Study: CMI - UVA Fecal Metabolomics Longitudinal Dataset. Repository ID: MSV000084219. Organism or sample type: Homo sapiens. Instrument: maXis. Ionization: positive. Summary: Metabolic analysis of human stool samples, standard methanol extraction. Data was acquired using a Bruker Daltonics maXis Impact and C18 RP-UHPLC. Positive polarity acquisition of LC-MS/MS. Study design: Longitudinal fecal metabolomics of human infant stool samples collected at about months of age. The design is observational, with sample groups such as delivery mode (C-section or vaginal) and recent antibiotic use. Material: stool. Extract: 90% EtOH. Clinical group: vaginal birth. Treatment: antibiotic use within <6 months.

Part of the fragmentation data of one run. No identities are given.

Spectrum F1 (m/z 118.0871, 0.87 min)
mz: 78.9838; 99.0431; 118.0852
Intensity: 19; 21; 100

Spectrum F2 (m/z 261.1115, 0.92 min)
mz: 87.0315; 87.0573; 90.0558; 99.9502; 102.9502; 128.1100; 158.1432; 158.9749; 173.0123; 174.9989; 180.8910; 201.0215; 209.1553; 210.1288; 219.1995; 228.1272; 259.1933; 261.1143
Intensity: 29; 18; 13; 13; 19; 17; 13; 23; 14; 22; 14; 15; 13; 15; 14; 45; 14; 100

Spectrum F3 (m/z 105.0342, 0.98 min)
mz: 77.0366; 105.0348
Intensity: 15; 100

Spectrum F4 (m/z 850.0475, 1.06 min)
mz: 177.0065; 212.9159; 227.9288; 228.9165; 234.9639; 297.0091; 299.9323; 318.9491; 319.9388; 328.9717; 583.9760; 655.9713; 675.9875; 807.9240; 807.9996; 809.0049; 810.0156; 850.0364
Intensity: 8; 15; 18; 8; 9; 8; 10; 8; 7; 7; 9; 7; 27; 9; 100; 36; 8; 7

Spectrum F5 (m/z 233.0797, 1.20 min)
mz: 84.9605; 100.0724; 100.9683; 105.0335; 119.0009; 125.9844; 144.0024; 144.9607; 162.0066; 162.9725; 165.0334; 174.9935; 181.0356; 193.0027; 200.0281; 208.9769; 209.0661; 233.0813
Intensity: 61; 7; 20; 13; 7; 8; 9; 22; 12; 17; 6; 14; 14; 22; 9; 11; 7; 100

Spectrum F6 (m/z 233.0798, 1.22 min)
mz: 84.9607; 113.9669; 116.9689; 125.9842; 143.9985; 144.9625; 147.0558; 151.0478; 157.9951; 162.9660; 163.0256; 165.0103; 181.0412; 183.0261; 190.9599; 193.0027; 201.0301; 233.0822
Intensity: 46; 6; 6; 12; 7; 9; 6; 7; 7; 12; 23; 7; 11; 9; 8; 18; 6; 100

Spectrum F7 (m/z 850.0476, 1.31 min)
mz: 206.9023; 236.9563; 241.9525; 246.9200; 247.9375; 248.8905; 248.9240; 351.9828; 475.8075; 543.9724; 602.9431; 605.5565; 655.9802; 675.9821; 685.4371; 808.0005; 809.0008; 850.0481
Intensity: 5; 12; 6; 8; 6; 5; 7; 5; 6; 6; 5; 5; 9; 24; 5; 100; 20; 6

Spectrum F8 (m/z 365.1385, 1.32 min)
mz: 87.0985; 93.0729; 98.9775; 118.9450; 128.9344; 150.9517; 169.0930; 176.0319; 184.1522; 242.1044; 243.1022; 244.0677; 253.0184; 259.0301; 296.0992; 319.1636; 333.9934; 365.1416
Intensity: 8; 9; 12; 10; 9; 8; 12; 12; 9; 9; 12; 13; 11; 10; 9; 13; 10; 100

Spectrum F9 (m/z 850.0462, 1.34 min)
mz: 164.9597; 227.9245; 232.9211; 243.9413; 245.9361; 297.9332; 299.9285; 324.9255; 340.9281; 543.9514; 563.9582; 675.9819; 694.0022; 761.9421; 807.9271; 808.0043; 809.0095; 850.0442
Intensity: 5; 5; 6; 7; 14; 5; 10; 5; 5; 6; 6; 12; 8; 7; 7; 100; 14; 10

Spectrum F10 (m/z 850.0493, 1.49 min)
mz: 164.9699; 171.9943; 193.0911; 226.9152; 227.9200; 228.9123; 299.9241; 349.9955; 431.9540; 451.9605; 563.9580; 675.9791; 693.9973; 695.9950; 709.0104; 800.7883; 807.9988; 809.0027
Intensity: 5; 5; 6; 8; 6; 14; 5; 6; 12; 6; 6; 9; 6; 5; 4; 6; 100; 11

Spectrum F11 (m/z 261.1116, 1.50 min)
mz: 90.1080; 90.9464; 121.0648; 141.9566; 142.0850; 144.9571; 159.9699; 167.9740; 176.9903; 179.0015; 191.0206; 192.9839; 201.1821; 217.0714; 225.1500; 232.9755; 236.9786; 261.1134
Intensity: 22; 15; 12; 12; 12; 14; 21; 20; 13; 23; 15; 17; 14; 15; 12; 14; 12; 100

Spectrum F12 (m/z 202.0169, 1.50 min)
mz: 84.9580; 88.9317; 97.9670; 100.9314; 107.0878; 110.9771; 118.0835; 118.9338; 118.9439; 120.0559; 141.9602; 143.9952; 144.1042; 159.9729; 176.9831; 183.0159; 184.0996; 197.0128
Intensity: 100; 14; 26; 17; 13; 17; 14; 21; 19; 12; 60; 13; 13; 31; 23; 13; 13; 13

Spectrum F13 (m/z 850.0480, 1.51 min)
mz: 154.0027; 167.9332; 183.9579; 206.9677; 232.9196; 245.9376; 246.9180; 337.9508; 431.9296; 451.9641; 458.8932; 471.9577; 515.8245; 656.0112; 675.9780; 807.9432; 808.0058; 809.0041
Intensity: 7; 7; 6; 9; 8; 14; 11; 6; 7; 12; 6; 12; 8; 6; 10; 11; 100; 30

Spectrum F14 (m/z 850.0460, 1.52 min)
mz: 165.9441; 205.9291; 227.9291; 228.9099; 245.9375; 297.9276; 299.9249; 319.9347; 392.9531; 451.9482; 563.9668; 594.0035; 655.9680; 675.9774; 693.9830; 694.0139; 808.0002; 809.0136
Intensity: 9; 9; 16; 8; 13; 8; 11; 8; 8; 8; 11; 8; 8; 20; 8; 7; 100; 20

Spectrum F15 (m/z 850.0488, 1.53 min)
mz: 139.0366; 164.9591; 212.9187; 227.9262; 229.9205; 233.0903; 236.9663; 243.9412; 245.9377; 248.9150; 261.9580; 276.9725; 319.9337; 321.0804; 451.9547; 563.9581; 807.9999; 809.0147
Intensity: 4; 6; 7; 4; 6; 5; 6; 11; 11; 10; 4; 4; 9; 4; 4; 5; 100; 8

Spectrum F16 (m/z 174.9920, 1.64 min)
mz: 77.0070; 84.9639; 88.9312; 99.0788; 100.9905; 107.0551; 128.1094; 128.9867; 133.0169; 133.9279; 139.0780; 141.0921; 146.9782; 156.9576; 158.0648; 159.0687; 161.0152; 167.0236
Intensity: 62; 100; 44; 69; 75; 88; 88; 62; 81; 56; 67; 67; 58; 62; 69; 58; 56; 40

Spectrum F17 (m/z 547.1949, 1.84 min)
mz: 84.9600; 164.9209; 196.0965; 230.0866; 269.9919; 283.0012; 309.1454; 331.0836; 337.1039; 337.1682; 338.1124; 348.7899; 365.9742; 429.1751; 441.9854; 442.9701; 451.9576; 479.0431
Intensity: 7; 9; 7; 8; 11; 6; 7; 6; 100; 8; 22; 9; 6; 9; 10; 7; 8; 11

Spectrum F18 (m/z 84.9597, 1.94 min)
mz: 84.0798; 84.8840; 84.9592; 85.0318
Intensity: 21; 6; 100; 4

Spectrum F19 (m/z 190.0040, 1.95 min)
mz: 84.9597; 100.8518; 102.9691; 105.9587; 107.9541; 125.9863; 131.0454; 142.9625; 144.0029; 144.9620; 145.0195; 161.0111; 162.9723; 163.0300; 177.0052; 180.9800; 181.0411; 184.9789
Intensity: 100; 9; 24; 9; 7; 17; 8; 7; 11; 19; 11; 25; 22; 17; 9; 9; 9; 10

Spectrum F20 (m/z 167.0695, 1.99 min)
mz: 84.9604; 88.9556; 99.0049; 102.9673; 106.0082; 114.9525; 120.0076; 122.0988; 124.0308; 125.9889; 127.0010; 131.9297; 139.1116; 143.9991; 145.0281; 151.1178; 157.9718; 167.0676
Intensity: 100; 15; 9; 19; 17; 10; 10; 11; 13; 20; 9; 12; 7; 19; 10; 10; 7; 16

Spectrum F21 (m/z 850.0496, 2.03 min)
mz: 144.9505; 149.9501; 166.9247; 236.9633; 243.9434; 245.9328; 248.9157; 299.9263; 317.9408; 441.9995; 498.0306; 563.9858; 583.9878; 607.9149; 675.9775; 769.7990; 807.9987; 809.0107
Intensity: 5; 6; 5; 7; 8; 9; 9; 10; 5; 5; 5; 10; 7; 5; 12; 5; 100; 28

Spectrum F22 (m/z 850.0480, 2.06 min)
mz: 147.9126; 164.9574; 166.0318; 167.9426; 175.9876; 185.9459; 210.9201; 212.9165; 227.9256; 246.9245; 247.9310; 431.9433; 451.9648; 471.9630; 583.2010; 807.8930; 807.9993; 809.0010
Intensity: 6; 8; 5; 9; 9; 6; 6; 9; 9; 9; 10; 5; 6; 10; 6; 8; 100; 11

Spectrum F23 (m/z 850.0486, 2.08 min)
mz: 154.9995; 167.9472; 175.9886; 224.9868; 245.9406; 246.9298; 247.9272; 258.0006; 297.9398; 299.9285; 359.9398; 625.9368; 628.3998; 676.9685; 807.8754; 807.9990; 809.0068; 850.0399
Intensity: 3; 5; 5; 5; 10; 7; 3; 4; 6; 8; 4; 4; 4; 4; 3; 100; 23; 18

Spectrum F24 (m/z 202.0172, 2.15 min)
mz: 84.9600; 91.0554; 97.9724; 113.9662; 117.0517; 118.9428; 136.9525; 141.9589; 143.0028; 154.9486; 159.9684; 162.0192; 169.0821; 174.0488; 176.0663; 177.0052; 177.9546; 179.0069
Intensity: 47; 10; 19; 35; 12; 20; 16; 100; 19; 14; 41; 11; 15; 12; 12; 12; 17; 14

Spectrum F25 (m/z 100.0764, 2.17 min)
mz: 78.5208; 100.0750
Intensity: 12; 100

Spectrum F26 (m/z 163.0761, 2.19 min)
mz: 84.9607; 90.9475; 97.0012; 98.9605; 98.9734; 99.0799; 100.9929; 102.9671; 105.0353; 106.0380; 115.9623; 118.9440; 122.0219; 136.9560; 144.9599; 147.0667; 151.0319; 163.0776
Intensity: 100; 7; 11; 5; 5; 7; 5; 5; 35; 8; 6; 7; 8; 5; 4; 7; 8; 73

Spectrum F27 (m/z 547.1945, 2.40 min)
mz: 144.0645; 158.9274; 233.0696; 294.9528; 329.9638; 330.9712; 337.1061; 337.1940; 347.1834; 360.9199; 369.9863; 376.0107; 389.0566; 400.7145; 402.0897; 442.0617; 489.0155; 531.9350
Intensity: 9; 7; 11; 13; 12; 12; 100; 9; 12; 11; 12; 8; 9; 10; 9; 8; 10; 11

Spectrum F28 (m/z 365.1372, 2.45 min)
mz: 84.0800; 129.1048; 140.9245; 142.9999; 145.0471; 186.9165; 212.9807; 223.1111; 233.0770; 239.0596; 243.0995; 262.9211; 276.0807; 292.0545; 333.0234; 334.0972; 337.2030; 365.1403
Intensity: 6; 9; 7; 5; 10; 6; 7; 6; 18; 7; 11; 11; 7; 6; 7; 6; 7; 100

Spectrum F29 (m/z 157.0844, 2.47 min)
mz: 82.9686; 83.0676; 84.9585; 85.0669; 95.0541; 97.0234; 97.0667; 98.9880; 99.0457; 115.0066; 116.9737; 120.0267; 128.0051; 128.0222; 128.9512; 130.0513; 142.9858; 157.0866
Intensity: 7; 12; 20; 9; 12; 12; 13; 9; 9; 9; 8; 8; 9; 9; 13; 8; 9; 100

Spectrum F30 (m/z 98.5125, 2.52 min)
mz: 78.5191; 87.0056; 89.5046
Intensity: 100; 26; 70
